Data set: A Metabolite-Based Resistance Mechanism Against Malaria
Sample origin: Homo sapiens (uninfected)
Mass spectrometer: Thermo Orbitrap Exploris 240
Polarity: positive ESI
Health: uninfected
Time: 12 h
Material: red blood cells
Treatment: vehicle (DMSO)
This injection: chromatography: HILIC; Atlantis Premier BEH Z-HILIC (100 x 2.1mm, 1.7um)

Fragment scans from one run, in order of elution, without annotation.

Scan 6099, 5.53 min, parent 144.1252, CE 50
pico 58.065 intens. 100
pico 84.081 intens. 79
pico 102.055 intens. 11
pico 144.125 intens. 8

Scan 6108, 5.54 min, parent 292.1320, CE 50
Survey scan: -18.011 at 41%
pico 60.081 intens. 100
pico 61.030 intens. 33
pico 116.059 intens. 27
pico 142.895 intens. 31
pico 201.033 intens. 38
pico 215.990 intens. 30

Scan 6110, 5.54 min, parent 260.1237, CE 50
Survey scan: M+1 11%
pico 58.065 intens. 47
pico 60.081 intens. 100
pico 136.578 intens. 42
pico 215.416 intens. 35
pico 228.099 intens. 72

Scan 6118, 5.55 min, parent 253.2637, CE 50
pico 50.682 intens. 27
pico 60.419 intens. 28
pico 61.004 intens. 28
pico 70.452 intens. 27
pico 132.560 intens. 27
pico 150.559 intens. 28
pico 158.002 intens. 35
pico 165.466 intens. 24
pico 253.264 intens. 100

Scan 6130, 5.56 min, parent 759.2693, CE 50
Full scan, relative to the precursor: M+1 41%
pico 349.752 intens. 5
pico 483.126 intens. 13
pico 497.140 intens. 33
pico 498.149 intens. 59
pico 557.163 intens. 81
pico 616.174 intens. 100

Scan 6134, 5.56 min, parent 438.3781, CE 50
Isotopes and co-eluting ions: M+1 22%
pico 59.603 intens. 82
pico 89.060 intens. 100
pico 96.943 intens. 72
pico 102.591 intens. 75
pico 112.360 intens. 92
pico 177.352 intens. 89
pico 252.134 intens. 88

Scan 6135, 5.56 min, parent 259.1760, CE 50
pico 79.515 intens. 36
pico 99.724 intens. 34
pico 111.390 intens. 42
pico 144.102 intens. 100
pico 167.073 intens. 59
pico 203.571 intens. 46

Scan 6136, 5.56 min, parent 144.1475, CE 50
pico 58.065 intens. 100
pico 84.081 intens. 78
pico 102.055 intens. 12

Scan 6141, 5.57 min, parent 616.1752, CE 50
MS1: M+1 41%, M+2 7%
pico 119.082 intens. 1
pico 467.092 intens. 3
pico 468.104 intens. 5
pico 469.110 intens. 3
pico 470.121 intens. 1
pico 471.130 intens. 1
pico 481.109 intens. 3
pico 482.119 intens. 9
pico 483.125 intens. 14
pico 484.128 intens. 1
pico 496.135 intens. 4
pico 497.141 intens. 51
pico 497.237 intens. 2
pico 498.150 intens. 75
pico 557.162 intens. 73
pico 557.275 intens. 2
pico 616.175 intens. 100

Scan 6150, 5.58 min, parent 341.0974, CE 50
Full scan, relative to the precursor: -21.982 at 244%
pico 75.490 intens. 81
pico 77.860 intens. 98
pico 84.776 intens. 92
pico 149.375 intens. 84
pico 154.123 intens. 99
pico 249.014 intens. 92
pico 290.598 intens. 100
pico 312.751 intens. 89

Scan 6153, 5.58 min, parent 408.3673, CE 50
pico 89.049 intens. 14
pico 122.071 intens. 100
pico 144.103 intens. 71
pico 224.997 intens. 17

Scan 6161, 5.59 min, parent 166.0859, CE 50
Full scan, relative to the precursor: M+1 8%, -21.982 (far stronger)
pico 62.095 intens. 6
pico 94.999 intens. 8
pico 103.054 intens. 10
pico 120.081 intens. 80
pico 166.084 intens. 100

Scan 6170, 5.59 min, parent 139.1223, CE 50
pico 44.049 intens. 3
pico 47.053 intens. 10
pico 74.087 intens. 16
pico 92.110 intens. 100
pico 139.120 intens. 4

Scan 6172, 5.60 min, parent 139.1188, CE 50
pico 44.048 intens. 2
pico 47.053 intens. 9
pico 74.087 intens. 15
pico 92.110 intens. 100
pico 139.119 intens. 6

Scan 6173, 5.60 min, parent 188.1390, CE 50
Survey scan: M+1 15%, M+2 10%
pico 43.590 intens. 87
pico 53.243 intens. 96
pico 58.065 intens. 95
pico 134.372 intens. 82
pico 138.771 intens. 98
pico 142.755 intens. 100

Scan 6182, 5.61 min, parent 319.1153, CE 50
pico 85.028 intens. 39
pico 86.097 intens. 39
pico 117.055 intens. 30
pico 142.016 intens. 30
pico 149.129 intens. 30
pico 176.128 intens. 100
pico 188.901 intens. 27
pico 207.040 intens. 42
pico 298.363 intens. 29

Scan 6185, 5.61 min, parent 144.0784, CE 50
pico 58.065 intens. 100
pico 84.081 intens. 84
pico 102.055 intens. 12
pico 144.078 intens. 10

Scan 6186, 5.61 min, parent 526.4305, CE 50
pico 58.554 intens. 43
pico 66.789 intens. 47
pico 75.691 intens. 44
pico 89.060 intens. 100
pico 130.643 intens. 48

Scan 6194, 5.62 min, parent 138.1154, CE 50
pico 73.083 intens. 11
pico 74.087 intens. 13
pico 87.910 intens. 6
pico 91.107 intens. 100
pico 91.113 intens. 13
pico 92.110 intens. 52

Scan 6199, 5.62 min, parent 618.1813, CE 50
pico 74.018 intens. 33
pico 95.022 intens. 28
pico 345.003 intens. 25
pico 371.264 intens. 26
pico 384.670 intens. 29
pico 419.701 intens. 23
pico 501.140 intens. 100
pico 560.158 intens. 54

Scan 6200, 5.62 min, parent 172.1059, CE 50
pico 58.065 intens. 99
pico 67.054 intens. 39
pico 126.101 intens. 100

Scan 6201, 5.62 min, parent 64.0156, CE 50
pico 40.994 intens. 79
pico 42.988 intens. 90
pico 43.119 intens. 76
pico 43.795 intens. 73
pico 44.697 intens. 77
pico 44.906 intens. 77
pico 45.610 intens. 82
pico 46.877 intens. 83
pico 47.041 intens. 79
pico 47.158 intens. 85
pico 48.513 intens. 75
pico 52.297 intens. 78
pico 52.321 intens. 88
pico 52.557 intens. 92
pico 53.705 intens. 81
pico 54.957 intens. 75
pico 58.272 intens. 88
pico 62.063 intens. 100

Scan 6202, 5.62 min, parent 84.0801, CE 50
pico 42.034 intens. 100
pico 47.783 intens. 30
pico 53.374 intens. 26
pico 80.669 intens. 25
pico 84.081 intens. 96

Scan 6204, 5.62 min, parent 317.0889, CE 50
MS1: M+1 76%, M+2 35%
pico 65.015 intens. 97
pico 83.924 intens. 84
pico 88.082 intens. 93
pico 155.894 intens. 100
pico 166.888 intens. 95

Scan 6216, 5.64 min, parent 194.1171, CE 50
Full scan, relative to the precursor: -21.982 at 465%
pico 58.065 intens. 38
pico 135.044 intens. 100
pico 152.064 intens. 25
pico 194.118 intens. 58

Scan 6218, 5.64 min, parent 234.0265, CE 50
pico 63.980 intens. 80
pico 74.492 intens. 94
pico 76.810 intens. 100
pico 80.631 intens. 84
pico 81.537 intens. 93
pico 97.613 intens. 86
pico 138.035 intens. 91
pico 180.536 intens. 90
pico 204.073 intens. 97
pico 206.735 intens. 84

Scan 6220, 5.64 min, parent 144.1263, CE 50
pico 58.065 intens. 100
pico 84.081 intens. 87
pico 102.055 intens. 13
pico 144.125 intens. 12

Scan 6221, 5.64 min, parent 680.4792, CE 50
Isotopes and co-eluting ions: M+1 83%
pico 72.295 intens. 73
pico 89.100 intens. 75
pico 104.560 intens. 69
pico 113.690 intens. 79
pico 204.296 intens. 73
pico 625.306 intens. 100

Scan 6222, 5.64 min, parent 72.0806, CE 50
pico 55.054 intens. 38
pico 72.081 intens. 100

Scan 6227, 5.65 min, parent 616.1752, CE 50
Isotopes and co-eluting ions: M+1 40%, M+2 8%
pico 467.095 intens. 2
pico 468.104 intens. 5
pico 469.112 intens. 2
pico 470.120 intens. 1
pico 471.125 intens. 2
pico 481.110 intens. 3
pico 482.117 intens. 7
pico 483.126 intens. 16
pico 484.134 intens. 2
pico 495.127 intens. 1
pico 496.133 intens. 4
pico 497.141 intens. 47
pico 497.236 intens. 1
pico 498.149 intens. 72
pico 557.050 intens. 2
pico 557.162 intens. 74
pico 557.277 intens. 2
pico 616.176 intens. 100

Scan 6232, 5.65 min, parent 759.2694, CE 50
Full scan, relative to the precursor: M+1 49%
pico 126.896 intens. 4
pico 348.210 intens. 4
pico 483.126 intens. 16
pico 497.143 intens. 35
pico 498.150 intens. 65
pico 557.162 intens. 89
pico 575.779 intens. 4
pico 616.176 intens. 100

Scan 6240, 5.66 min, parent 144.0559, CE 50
pico 58.065 intens. 100
pico 84.081 intens. 73
pico 102.055 intens. 9

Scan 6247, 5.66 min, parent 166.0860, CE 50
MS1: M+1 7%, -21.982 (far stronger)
pico 75.066 intens. 7
pico 120.081 intens. 81
pico 140.147 intens. 7
pico 166.084 intens. 100

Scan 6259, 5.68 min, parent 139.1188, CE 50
pico 44.049 intens. 2
pico 47.053 intens. 9
pico 74.087 intens. 15
pico 92.110 intens. 100
pico 139.121 intens. 6

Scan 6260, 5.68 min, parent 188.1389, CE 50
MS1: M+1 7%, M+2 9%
pico 65.678 intens. 30
pico 70.188 intens. 28
pico 118.066 intens. 87
pico 146.061 intens. 100
pico 176.269 intens. 30

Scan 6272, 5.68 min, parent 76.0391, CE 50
pico 72.897 intens. 57
pico 76.039 intens. 100

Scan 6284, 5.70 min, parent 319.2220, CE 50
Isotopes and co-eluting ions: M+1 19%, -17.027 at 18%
pico 54.486 intens. 49
pico 60.290 intens. 62
pico 65.348 intens. 53
pico 86.087 intens. 57
pico 143.613 intens. 59
pico 176.129 intens. 100

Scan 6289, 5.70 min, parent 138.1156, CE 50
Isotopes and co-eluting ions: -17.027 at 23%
pico 91.107 intens. 100
pico 91.113 intens. 44
pico 92.110 intens. 64

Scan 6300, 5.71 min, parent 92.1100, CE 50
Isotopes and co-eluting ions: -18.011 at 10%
pico 44.049 intens. 15
pico 47.053 intens. 63
pico 61.064 intens. 16
pico 74.086 intens. 69
pico 92.110 intens. 100

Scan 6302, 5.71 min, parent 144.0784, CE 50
pico 58.065 intens. 100
pico 84.081 intens. 76
pico 102.055 intens. 12
pico 144.078 intens. 11

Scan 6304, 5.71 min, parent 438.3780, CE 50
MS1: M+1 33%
pico 89.060 intens. 100
pico 122.939 intens. 65
pico 150.906 intens. 64
pico 246.217 intens. 64

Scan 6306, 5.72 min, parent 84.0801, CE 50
pico 42.034 intens. 88
pico 56.815 intens. 23
pico 84.081 intens. 100

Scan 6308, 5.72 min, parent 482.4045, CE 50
pico 57.847 intens. 71
pico 89.060 intens. 100
pico 453.982 intens. 71

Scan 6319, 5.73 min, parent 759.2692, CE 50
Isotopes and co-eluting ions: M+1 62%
pico 95.109 intens. 3
pico 318.732 intens. 5
pico 476.734 intens. 4
pico 483.128 intens. 10
pico 497.144 intens. 31
pico 498.150 intens. 52
pico 557.163 intens. 74
pico 616.176 intens. 100

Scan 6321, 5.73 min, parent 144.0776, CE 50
pico 58.065 intens. 100
pico 84.081 intens. 73
pico 102.055 intens. 11

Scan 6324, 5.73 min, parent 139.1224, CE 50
pico 44.049 intens. 2
pico 47.053 intens. 9
pico 61.064 intens. 1
pico 74.086 intens. 17
pico 92.110 intens. 100
pico 111.092 intens. 2
pico 121.040 intens. 2
pico 139.123 intens. 16

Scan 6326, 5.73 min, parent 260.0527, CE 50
pico 53.590 intens. 100
pico 66.006 intens. 95

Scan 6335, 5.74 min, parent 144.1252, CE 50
pico 58.065 intens. 100
pico 84.081 intens. 84
pico 102.055 intens. 13
pico 144.126 intens. 12

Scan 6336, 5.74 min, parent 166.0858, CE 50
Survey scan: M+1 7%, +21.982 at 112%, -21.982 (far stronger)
pico 40.644 intens. 6
pico 51.179 intens. 7
pico 59.178 intens. 7
pico 66.463 intens. 7
pico 71.332 intens. 10
pico 120.081 intens. 88
pico 166.084 intens. 100

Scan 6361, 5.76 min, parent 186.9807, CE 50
pico 42.954 intens. 85
pico 44.156 intens. 78
pico 53.358 intens. 80
pico 80.448 intens. 86
pico 96.445 intens. 85
pico 99.557 intens. 95
pico 102.062 intens. 98
pico 127.396 intens. 87
pico 165.778 intens. 100

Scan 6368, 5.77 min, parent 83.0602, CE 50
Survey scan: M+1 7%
pico 42.034 intens. 100
pico 83.060 intens. 23

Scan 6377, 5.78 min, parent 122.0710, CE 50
pico 42.034 intens. 46
pico 81.045 intens. 51
pico 108.000 intens. 20
pico 122.071 intens. 100

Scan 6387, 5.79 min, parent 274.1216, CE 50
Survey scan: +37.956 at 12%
pico 83.885 intens. 54
pico 95.061 intens. 51
pico 99.911 intens. 61
pico 139.033 intens. 100
pico 171.058 intens. 60
pico 230.133 intens. 70

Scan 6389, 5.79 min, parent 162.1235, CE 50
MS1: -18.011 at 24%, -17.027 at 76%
pico 45.114 intens. 75
pico 46.203 intens. 80
pico 63.430 intens. 84
pico 67.337 intens. 84
pico 86.650 intens. 100
pico 94.033 intens. 96

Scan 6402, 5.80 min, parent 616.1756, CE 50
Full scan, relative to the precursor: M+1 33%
pico 65.900 intens. 2
pico 68.018 intens. 3
pico 106.881 intens. 3
pico 110.112 intens. 3
pico 162.896 intens. 3
pico 307.234 intens. 3
pico 312.109 intens. 3
pico 432.982 intens. 3
pico 468.103 intens. 9
pico 481.109 intens. 4
pico 482.117 intens. 8
pico 483.126 intens. 16
pico 497.141 intens. 45
pico 498.150 intens. 79
pico 557.163 intens. 74
pico 616.175 intens. 100

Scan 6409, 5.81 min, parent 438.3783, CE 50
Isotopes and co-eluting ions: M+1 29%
pico 68.909 intens. 50
pico 89.060 intens. 100
pico 214.041 intens. 43
pico 216.108 intens. 41

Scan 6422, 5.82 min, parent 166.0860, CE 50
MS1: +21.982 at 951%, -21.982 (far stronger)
pico 55.911 intens. 13
pico 103.054 intens. 17
pico 120.081 intens. 100
pico 156.919 intens. 12
pico 166.084 intens. 78

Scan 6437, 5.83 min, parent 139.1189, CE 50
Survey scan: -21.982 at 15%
pico 47.053 intens. 14
pico 74.087 intens. 16
pico 75.020 intens. 5
pico 92.110 intens. 100
pico 98.097 intens. 6
pico 121.040 intens. 9

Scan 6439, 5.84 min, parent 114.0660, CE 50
pico 44.049 intens. 81
pico 114.066 intens. 100

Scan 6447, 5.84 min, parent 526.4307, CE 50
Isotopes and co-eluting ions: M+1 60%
pico 89.059 intens. 100
pico 313.390 intens. 49
pico 482.917 intens. 45

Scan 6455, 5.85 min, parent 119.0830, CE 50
pico 58.065 intens. 37
pico 59.069 intens. 44
pico 59.073 intens. 73
pico 60.076 intens. 100

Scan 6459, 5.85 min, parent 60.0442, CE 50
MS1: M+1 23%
pico 42.034 intens. 3
pico 43.018 intens. 36
pico 58.077 intens. 1
pico 60.044 intens. 100

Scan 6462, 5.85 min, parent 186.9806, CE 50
pico 50.467 intens. 93
pico 75.018 intens. 88
pico 76.572 intens. 98
pico 116.643 intens. 81
pico 151.240 intens. 100

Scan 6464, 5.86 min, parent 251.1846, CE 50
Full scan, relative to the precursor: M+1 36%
pico 57.030 intens. 77
pico 59.049 intens. 100
pico 78.022 intens. 79
pico 184.204 intens. 73

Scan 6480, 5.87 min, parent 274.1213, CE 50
pico 53.439 intens. 57
pico 56.887 intens. 46
pico 60.081 intens. 57
pico 64.171 intens. 52
pico 139.033 intens. 100
pico 150.495 intens. 46
pico 171.058 intens. 61

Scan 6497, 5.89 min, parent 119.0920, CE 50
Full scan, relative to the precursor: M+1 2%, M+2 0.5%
pico 58.065 intens. 5
pico 59.069 intens. 6
pico 59.073 intens. 9
pico 60.076 intens. 13
pico 119.090 intens. 100

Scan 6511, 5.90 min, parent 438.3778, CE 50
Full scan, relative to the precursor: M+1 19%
pico 51.775 intens. 91
pico 72.116 intens. 96
pico 82.920 intens. 100
pico 106.288 intens. 96
pico 160.501 intens. 94
pico 285.599 intens. 92

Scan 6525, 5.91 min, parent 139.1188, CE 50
pico 40.936 intens. 6
pico 47.053 intens. 15
pico 49.061 intens. 6
pico 74.087 intens. 9
pico 92.110 intens. 100
pico 121.040 intens. 11

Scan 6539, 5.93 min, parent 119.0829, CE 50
pico 58.065 intens. 35
pico 59.069 intens. 44
pico 59.073 intens. 71
pico 60.076 intens. 100

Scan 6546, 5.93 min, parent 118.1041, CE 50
pico 58.065 intens. 46
pico 59.073 intens. 100
pico 118.108 intens. 5

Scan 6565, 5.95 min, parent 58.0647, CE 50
pico 42.034 intens. 6
pico 43.018 intens. 100
pico 43.847 intens. 2

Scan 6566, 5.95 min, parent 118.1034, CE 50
pico 58.065 intens. 43
pico 59.073 intens. 100

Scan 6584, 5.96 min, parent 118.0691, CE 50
pico 58.065 intens. 45
pico 59.073 intens. 100

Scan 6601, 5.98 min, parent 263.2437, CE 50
pico 110.164 intens. 50
pico 118.086 intens. 100
pico 132.134 intens. 49
pico 147.460 intens. 47
pico 165.163 intens. 56
